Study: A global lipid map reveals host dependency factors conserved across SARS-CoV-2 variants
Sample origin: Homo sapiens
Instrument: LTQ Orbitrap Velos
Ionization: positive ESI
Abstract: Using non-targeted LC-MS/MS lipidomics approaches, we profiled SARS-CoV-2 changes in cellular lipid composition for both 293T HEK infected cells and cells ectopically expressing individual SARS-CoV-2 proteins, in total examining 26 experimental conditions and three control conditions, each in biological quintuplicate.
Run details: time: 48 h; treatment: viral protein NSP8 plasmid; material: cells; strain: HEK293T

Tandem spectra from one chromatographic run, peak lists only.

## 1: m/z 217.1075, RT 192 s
    119.151: 58
    129.042: 121
    155.121: 1000
    158.104: 71
    173.062: 729
    199.145: 560

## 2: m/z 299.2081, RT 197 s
    131.077: 107
    155.121: 139
    171.186: 88
    193.103: 91
    223.180: 120
    225.190: 150
    239.277: 234
    242.238: 155
    254.249: 262
    258.099: 164
    263.302: 150
    271.319: 109
    280.312: 89
    281.200: 1000

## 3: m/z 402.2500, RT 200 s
    115.104: 96
    134.968: 95
    212.802: 137
    290.292: 121
    299.288: 196
    317.147: 110
    322.365: 130
    344.290: 862
    356.324: 205
    357.271: 166
    358.404: 104
    366.343: 416
    384.362: 1000
    385.328: 709

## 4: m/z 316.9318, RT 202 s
    100.021: 37
    195.174: 32
    204.941: 34
    207.914: 32
    213.840: 28
    234.919: 51
    255.216: 74
    256.227: 764
    271.208: 96
    273.913: 28
    299.203: 36
    316.930: 1000

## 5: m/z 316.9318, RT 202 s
    119.080: 245
    161.142: 37
    188.196: 91
    253.255: 36
    255.212: 173
    256.293: 1000
    257.228: 60
    261.212: 37
    271.340: 304
    285.256: 57
    298.370: 85
    299.285: 593

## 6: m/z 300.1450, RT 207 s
    133.065: 7
    145.101: 31
    194.009: 31
    200.098: 5
    254.213: 20
    255.214: 10
    282.138: 6
    295.087: 8
    300.145: 1000

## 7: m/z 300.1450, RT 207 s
    131.135: 182
    145.127: 485
    194.144: 1000
    197.238: 358
    198.155: 182
    211.230: 197
    226.159: 257
    229.179: 227
    240.263: 201
    253.305: 516
    255.240: 505
    281.352: 468
    282.325: 750
    283.294: 779

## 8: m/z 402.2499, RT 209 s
    88.063: 112
    163.068: 101
    221.004: 78
    246.118: 150
    294.120: 85
    316.986: 142
    342.242: 126
    344.261: 244
    358.014: 189
    360.360: 120
    366.182: 141
    370.115: 229
    384.255: 1000
    385.198: 407

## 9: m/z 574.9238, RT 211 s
    316.963: 141
    318.928: 985
    319.948: 350
    320.950: 1000
    335.208: 173
    358.251: 60
    431.987: 58
    492.870: 70
    515.111: 78
    517.233: 59
    526.431: 56
    543.400: 61
    556.422: 91
    557.354: 222

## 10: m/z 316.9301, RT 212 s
    104.995: 53
    119.152: 1000
    157.075: 43
    187.220: 214
    195.234: 47
    201.167: 53
    229.260: 75
    237.253: 45
    239.179: 60
    257.261: 48
    271.331: 593
    281.007: 51
    289.312: 84
    298.292: 742

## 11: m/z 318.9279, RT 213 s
    90.017: 177
    93.061: 40
    143.843: 40
    177.163: 43
    214.111: 44
    225.011: 42
    229.954: 40
    247.911: 46
    298.198: 43
    299.866: 49
    318.928: 1000

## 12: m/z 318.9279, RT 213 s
    103.133: 105
    120.952: 102
    197.239: 93
    206.197: 106
    231.759: 89
    239.080: 126
    255.316: 120
    257.292: 368
    260.198: 109
    261.113: 100
    272.336: 165
    273.320: 298
    300.267: 744
    301.290: 1000

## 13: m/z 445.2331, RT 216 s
    155.043: 174
    173.039: 84
    217.161: 357
    255.205: 142
    317.263: 79
    341.067: 60
    345.152: 241
    363.081: 81
    387.332: 97
    401.271: 144
    409.296: 92
    426.415: 62
    427.381: 177
    429.113: 1000

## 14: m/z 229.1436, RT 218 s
    71.028: 59
    83.082: 35
    129.101: 286
    141.114: 60
    147.079: 248
    166.153: 34
    187.180: 42
    193.068: 164
    211.110: 1000

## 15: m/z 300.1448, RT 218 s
    133.062: 101
    179.233: 94
    200.155: 106
    208.204: 93
    238.223: 198
    240.198: 147
    243.232: 88
    256.161: 99
    257.887: 105
    264.090: 207
    265.277: 114
    281.193: 192
    282.219: 502
    283.224: 1000

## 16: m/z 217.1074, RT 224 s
    87.092: 85
    129.106: 82
    146.107: 82
    155.153: 1000
    158.107: 41
    159.116: 72
    160.144: 31
    161.193: 40
    173.121: 863
    175.993: 62
    199.092: 979

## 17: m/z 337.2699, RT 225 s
    99.075: 105
    181.127: 270
    198.088: 102
    212.266: 117
    221.194: 133
    256.023: 102
    264.275: 151
    273.275: 161
    278.256: 132
    281.144: 140
    291.224: 101
    318.152: 139
    319.252: 1000
    320.279: 97

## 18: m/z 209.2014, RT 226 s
    97.107: 63
    121.083: 80
    135.179: 35
    149.192: 199
    151.158: 33
    153.141: 68
    167.033: 193
    191.235: 1000

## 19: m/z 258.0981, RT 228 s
    100.021: 12
    146.922: 12
    162.200: 12
    174.917: 13
    196.004: 17
    258.097: 1000

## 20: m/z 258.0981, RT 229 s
    158.034: 904
    173.198: 153
    180.159: 1000
    196.096: 761
    217.043: 149
    224.228: 222
    226.253: 365
    241.248: 107
    249.172: 443

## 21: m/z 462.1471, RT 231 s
    336.218: 35
    375.447: 125
    399.354: 48
    402.458: 31
    403.097: 31
    404.173: 66
    426.252: 40
    443.393: 125
    444.263: 416
    445.257: 1000

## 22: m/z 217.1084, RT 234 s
    111.115: 64
    119.145: 96
    129.121: 44
    135.147: 50
    155.093: 926
    157.993: 208
    173.192: 1000
    176.121: 143
    189.191: 52
    199.049: 660

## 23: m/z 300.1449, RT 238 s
    299.183: 181
    299.247: 9
    300.145: 1000
    300.188: 35
    300.252: 25
    300.289: 72

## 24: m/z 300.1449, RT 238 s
    126.094: 91
    190.010: 245
    197.137: 196
    198.093: 180
    203.185: 145
    211.163: 122
    217.270: 107
    226.243: 318
    253.285: 176
    254.234: 1000
    255.139: 242
    264.321: 514
    265.211: 88
    283.211: 955

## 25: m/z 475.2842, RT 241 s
    237.203: 123
    253.247: 87
    275.314: 82
    285.175: 97
    342.140: 88
    392.892: 88
    415.161: 216
    417.126: 1000
    417.835: 130
    419.153: 227
    431.112: 290
    439.260: 304
    443.329: 145
    457.259: 916

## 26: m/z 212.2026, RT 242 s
    97.104: 227
    102.137: 86
    127.122: 141
    140.943: 240
    150.177: 128
    152.200: 395
    156.093: 83
    166.197: 253
    176.880: 431
    178.211: 231
    180.185: 451
    184.201: 130
    193.939: 489
    195.187: 1000

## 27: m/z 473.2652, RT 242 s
    357.307: 316
    361.379: 219
    385.180: 174
    388.104: 497
    413.229: 235
    415.263: 1000
    416.279: 411
    417.285: 196
    429.223: 174
    441.378: 415
    446.125: 169
    454.814: 256
    456.460: 428
    458.291: 187

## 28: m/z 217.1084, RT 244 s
    83.097: 39
    129.101: 116
    147.149: 56
    155.134: 1000
    158.043: 34
    161.082: 59
    165.130: 65
    173.116: 798
    175.997: 101
    199.160: 613

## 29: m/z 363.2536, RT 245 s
    148.942: 630
    167.108: 180
    195.063: 105
    207.010: 137
    247.091: 1000
    265.182: 173
    281.058: 195
    283.111: 82
    303.066: 306
    305.249: 272
    318.315: 163
    333.364: 84
    345.275: 492
    346.288: 200

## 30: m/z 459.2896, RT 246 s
    239.040: 62
    295.116: 619
    383.412: 39
    399.210: 52
    401.046: 1000
    403.214: 36
    441.182: 218
    442.271: 751

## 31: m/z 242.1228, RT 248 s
    86.040: 37
    136.825: 50
    139.960: 154
    153.091: 48
    182.174: 56
    183.177: 57
    195.169: 33
    200.954: 187
    207.205: 170
    214.045: 71
    224.161: 1000
    225.140: 383
    225.756: 39

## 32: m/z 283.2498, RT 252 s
    89.121: 65
    111.135: 57
    133.104: 68
    135.174: 109
    176.977: 68
    225.186: 67
    226.231: 80
    237.169: 102
    241.107: 46
    247.170: 157
    251.306: 38
    255.307: 32
    265.197: 1000
    266.261: 113

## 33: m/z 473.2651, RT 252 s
    221.165: 84
    267.311: 67
    348.349: 130
    357.213: 312
    372.269: 86
    385.239: 79
    386.363: 62
    411.245: 69
    415.225: 497
    416.261: 230
    441.396: 128
    455.061: 1000
    455.801: 68
    456.500: 322

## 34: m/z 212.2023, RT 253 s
    107.887: 130
    138.131: 1000
    140.859: 609
    142.151: 97
    153.148: 439
    166.175: 420
    169.112: 309
    171.997: 285
    177.087: 205
    179.164: 810
    194.172: 401

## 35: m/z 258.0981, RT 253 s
    90.946: 13
    99.077: 10
    100.878: 10
    105.015: 12
    116.129: 10
    220.927: 12
    244.958: 11
    258.097: 1000

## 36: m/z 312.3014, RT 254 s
    104.939: 407
    106.021: 338
    124.168: 358
    142.083: 372
    149.060: 1000
    150.063: 465
    181.900: 346
    299.947: 395

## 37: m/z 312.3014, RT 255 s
    114.115: 119
    134.069: 155
    136.146: 127
    138.103: 133
    149.077: 800
    150.100: 441
    183.172: 222
    240.246: 141
    249.110: 94
    250.038: 210
    267.248: 102
    271.127: 109
    279.335: 239
    295.306: 1000

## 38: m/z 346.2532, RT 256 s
    115.106: 45
    120.071: 55
    135.031: 325
    144.174: 52
    171.143: 44
    234.094: 57
    257.293: 115
    264.170: 131
    271.301: 60
    284.289: 628
    311.174: 371
    327.664: 340
    328.338: 1000
    329.266: 85

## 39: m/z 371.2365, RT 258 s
    100.021: 413
    101.060: 337
    111.044: 1000
    129.054: 687
    136.029: 307
    151.990: 330
    213.042: 366
    215.908: 326
    239.290: 372
    310.273: 577
    354.706: 456

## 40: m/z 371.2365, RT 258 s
    111.123: 256
    129.006: 801
    147.020: 342
    209.149: 77
    221.165: 78
    228.128: 120
    241.167: 337
    259.262: 1000
    268.305: 148
    335.302: 82
    352.364: 160
    353.266: 535
    354.273: 196
    355.207: 221

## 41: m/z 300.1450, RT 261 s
    201.223: 35
    217.207: 74
    238.281: 1000
    239.277: 181
    240.214: 38
    241.856: 65
    254.289: 273
    267.270: 56
    268.277: 58
    283.248: 165

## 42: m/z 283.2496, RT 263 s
    89.032: 135
    133.111: 146
    135.090: 57
    173.100: 125
    205.243: 101
    212.236: 72
    213.183: 76
    223.065: 133
    225.047: 80
    237.256: 98
    241.267: 106
    247.297: 182
    265.309: 1000
    266.240: 86

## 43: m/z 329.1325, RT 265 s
    178.161: 1000
    247.028: 100
    251.089: 218
    252.987: 471
    269.254: 45
    284.193: 83
    310.234: 70
    311.209: 74

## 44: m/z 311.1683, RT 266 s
    142.939: 112
    149.060: 1000

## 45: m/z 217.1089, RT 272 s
    89.105: 51
    129.076: 153
    129.987: 81
    133.027: 54
    155.088: 297
    158.125: 116
    173.169: 1000
    176.053: 162
    189.138: 69
    199.159: 624

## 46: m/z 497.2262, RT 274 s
    105.070: 87
    140.999: 43
    147.067: 40
    162.079: 522
    178.056: 368
    195.059: 1000
    198.996: 39
    201.786: 42
    214.942: 40
    225.061: 39
    318.984: 46
    491.126: 43
    497.226: 957

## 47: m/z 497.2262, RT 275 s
    135.152: 124
    162.011: 692
    177.984: 295
    195.034: 1000
    319.126: 174
    415.162: 129
    426.370: 230
    437.275: 195
    439.291: 411
    450.784: 144
    453.030: 244
    479.296: 654
    480.539: 154
    484.114: 106

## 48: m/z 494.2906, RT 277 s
    135.014: 305
    383.122: 111
    419.201: 1000
    476.292: 59
    477.289: 50

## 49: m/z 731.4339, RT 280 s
    311.253: 147
    381.375: 216
    405.894: 255
    475.193: 174
    489.225: 153
    577.266: 133
    635.145: 155
    648.788: 407
    671.395: 221
    673.272: 303
    693.869: 146
    703.231: 157
    713.279: 1000
    719.899: 233

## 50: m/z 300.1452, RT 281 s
    97.037: 80
    141.186: 176
    162.154: 78
    200.206: 109
    222.102: 123
    238.187: 973
    239.182: 431
    255.192: 95
    257.209: 94
    258.252: 88
    263.251: 80
    281.217: 162
    282.178: 1000
    283.102: 844

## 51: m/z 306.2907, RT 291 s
    138.155: 156
    149.117: 180
    178.008: 210
    190.204: 455
    200.100: 273
    221.121: 291
    238.170: 287
    243.209: 679
    260.130: 381
    276.088: 576
    278.188: 297
    279.088: 573
    288.300: 726
    289.318: 1000

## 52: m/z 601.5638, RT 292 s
    144.126: 167
    240.149: 94
    301.301: 1000
    415.239: 95
    428.652: 290
    500.397: 77
    518.807: 111
    540.148: 88
    542.981: 85
    557.000: 115
    565.234: 77
    566.323: 109
    583.418: 248
    584.425: 222

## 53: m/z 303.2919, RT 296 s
    105.033: 150
    105.070: 59
    199.075: 45
    220.971: 59
    225.092: 87
    240.233: 192
    241.236: 264
    242.239: 1000
    303.290: 475

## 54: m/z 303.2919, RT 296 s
    240.300: 210
    241.268: 1000
    242.259: 361

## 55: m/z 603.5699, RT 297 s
    291.115: 56
    301.258: 116
    303.339: 148
    355.301: 56
    357.255: 47
    510.202: 141
    521.133: 104
    537.355: 58
    542.053: 67
    543.233: 44
    546.743: 1000
    559.270: 51
    585.419: 101
    586.414: 63

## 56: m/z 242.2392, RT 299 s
    81.998: 88
    87.057: 46
    142.057: 109
    181.140: 126
    183.238: 562
    184.215: 1000
    198.198: 61
    207.077: 80
    212.250: 47
    213.199: 508
    214.273: 67

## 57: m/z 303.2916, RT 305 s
    105.034: 49
    240.233: 155
    241.236: 314
    242.239: 1000
    303.291: 178

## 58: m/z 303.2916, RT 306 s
    240.236: 186
    241.243: 1000
    242.265: 575

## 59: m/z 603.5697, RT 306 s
    230.144: 420
    273.986: 288
    301.163: 318
    302.313: 1000
    303.280: 878
    339.670: 343
    391.299: 502
    510.194: 906
    510.957: 308
    521.098: 524
    544.306: 400
    557.569: 323
    585.415: 619
    586.368: 574

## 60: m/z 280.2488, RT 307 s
    105.082: 70
    123.067: 69
    132.048: 49
    138.112: 133
    166.025: 193
    193.106: 71
    195.083: 87
    203.255: 116
    206.118: 188
    222.064: 88
    223.186: 66
    234.240: 137
    262.281: 1000
    263.295: 716

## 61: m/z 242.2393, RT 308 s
    96.048: 48
    136.175: 163
    137.007: 93
    149.171: 157
    156.182: 142
    157.206: 192
    183.096: 319
    184.172: 1000
    197.938: 54
    201.171: 141

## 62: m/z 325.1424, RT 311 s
    142.971: 1000
    158.140: 45
    173.206: 72
    219.168: 44
    227.158: 98
    233.269: 75
    245.303: 45
    262.317: 81
    278.253: 64
    279.310: 234
    281.324: 57
    306.677: 53
    307.324: 809
    310.221: 72

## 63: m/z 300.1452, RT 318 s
    98.119: 43
    117.100: 31
    157.170: 31
    225.169: 38
    240.276: 329
    245.253: 37
    254.189: 34
    271.213: 184
    272.052: 47
    281.097: 50
    282.250: 1000
    283.230: 285

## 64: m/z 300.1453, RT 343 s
    99.050: 673
    116.906: 58
    198.217: 33
    254.214: 36
    271.273: 1000
    272.336: 409
    281.271: 276

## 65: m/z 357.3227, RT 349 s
    100.022: 506
    109.141: 357
    132.178: 310
    135.081: 1000
    158.180: 335
    164.819: 300
    246.002: 330
    293.038: 338
    297.785: 409
    315.208: 342
    316.860: 516
    323.229: 363

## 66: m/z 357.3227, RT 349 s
    114.974: 184
    136.095: 159
    247.194: 135
    250.274: 642
    265.192: 503
    273.249: 253
    275.154: 273
    299.241: 651
    309.314: 238
    315.340: 228
    316.029: 147
    325.122: 285
    337.866: 257
    339.391: 1000

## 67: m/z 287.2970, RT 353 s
    177.068: 15
    240.233: 15
    241.236: 173
    242.239: 376
    287.297: 1000

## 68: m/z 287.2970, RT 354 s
    240.268: 149
    241.262: 1000
    242.237: 431

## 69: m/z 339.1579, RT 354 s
    97.124: 54
    110.033: 58
    137.117: 37
    142.892: 1000
    151.125: 41
    209.000: 52
    240.298: 64
    250.317: 47
    279.268: 83
    281.327: 57
    303.314: 209
    310.363: 37
    321.304: 883
    322.321: 166

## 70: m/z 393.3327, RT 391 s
    114.140: 171
    164.946: 290
    168.160: 111
    177.190: 151
    234.175: 216
    239.304: 125
    290.288: 140
    322.219: 235
    335.258: 211
    337.333: 120
    355.405: 147
    362.414: 199
    375.287: 1000
    384.217: 141

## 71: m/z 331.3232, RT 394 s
    268.263: 122
    269.267: 304
    270.271: 1000

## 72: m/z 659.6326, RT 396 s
    163.057: 139
    329.320: 220
    330.376: 193
    387.912: 167
    460.100: 343
    511.010: 164
    519.165: 190
    520.277: 147
    575.351: 134
    577.088: 620
    583.857: 131
    641.621: 407
    642.583: 1000
    643.463: 206

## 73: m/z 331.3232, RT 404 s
    115.087: 88
    116.090: 43
    148.117: 30
    242.239: 34
    268.264: 133
    269.267: 279
    270.270: 1000

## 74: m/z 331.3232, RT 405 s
    115.046: 40
    268.309: 183
    269.291: 1000
    270.268: 679

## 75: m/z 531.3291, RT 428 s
    359.240: 40
    383.332: 59
    411.415: 40
    441.456: 47
    449.236: 50
    457.372: 44
    471.196: 218
    473.248: 1000
    473.958: 121
    484.815: 37
    485.459: 150
    513.120: 386
    514.349: 145
    522.557: 72

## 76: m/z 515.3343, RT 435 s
    184.102: 61
    295.207: 1000
    295.826: 35
    457.243: 205
    497.552: 129

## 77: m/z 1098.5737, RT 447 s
    569.395: 109
    701.864: 50
    703.358: 590
    712.555: 126
    761.485: 71
    853.584: 144
    893.792: 86
    946.594: 78
    987.509: 1000
    1014.430: 74
    1031.326: 61
    1032.277: 55
    1080.626: 189
    1081.764: 54

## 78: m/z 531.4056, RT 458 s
    104.107: 47
    184.074: 1000
    185.077: 349
    186.078: 229

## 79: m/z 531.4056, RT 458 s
    184.033: 1000
    185.032: 336
    186.013: 110
    512.431: 746
    513.410: 394

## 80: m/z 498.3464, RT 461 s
    104.069: 125
    105.080: 43
    184.016: 406
    185.033: 173
    186.057: 96
    478.556: 47
    479.374: 771
    480.347: 1000

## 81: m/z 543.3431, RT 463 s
    215.147: 492
    221.132: 195
    267.259: 212
    283.340: 619
    409.116: 210
    457.693: 258
    483.317: 258
    485.390: 537
    507.447: 262
    511.399: 573
    524.618: 231
    525.375: 1000
    526.437: 320
    534.905: 289

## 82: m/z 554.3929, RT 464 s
    255.189: 58
    287.214: 89
    296.263: 54
    327.283: 86
    413.405: 109
    453.296: 68
    465.544: 67
    466.396: 57
    495.360: 144
    496.461: 532
    498.348: 75
    535.445: 81
    536.460: 699
    537.534: 1000

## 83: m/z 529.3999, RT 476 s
    104.107: 436
    184.074: 1000
    185.077: 72
    511.389: 74
    529.400: 150

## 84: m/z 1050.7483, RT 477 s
    104.107: 784
    184.074: 1000
    258.111: 43
    504.347: 81
    511.387: 90
    522.356: 621
    529.400: 554

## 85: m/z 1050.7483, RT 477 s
    504.419: 140
    511.388: 162
    522.343: 1000
    528.580: 56
    529.384: 934
    530.014: 34
    536.400: 45
    543.415: 83
    625.479: 216
    632.536: 228

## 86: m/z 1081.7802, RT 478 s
    492.377: 254
    493.319: 283
    494.454: 87
    543.462: 33
    544.499: 100
    551.361: 946
    552.394: 1000
    553.397: 849
    632.652: 61
    633.563: 70

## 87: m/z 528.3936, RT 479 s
    104.107: 454
    184.074: 1000
    510.384: 66
    528.399: 316

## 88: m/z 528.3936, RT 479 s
    184.075: 355
    509.473: 43
    510.456: 1000
    511.455: 253

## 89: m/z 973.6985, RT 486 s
    346.339: 117
    469.323: 241
    487.339: 1000
    488.480: 44
    912.640: 40

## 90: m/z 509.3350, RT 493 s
    448.319: 917
    466.327: 1000
    491.322: 148

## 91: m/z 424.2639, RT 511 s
    105.009: 119
    225.063: 356
    301.139: 1000
    329.174: 75
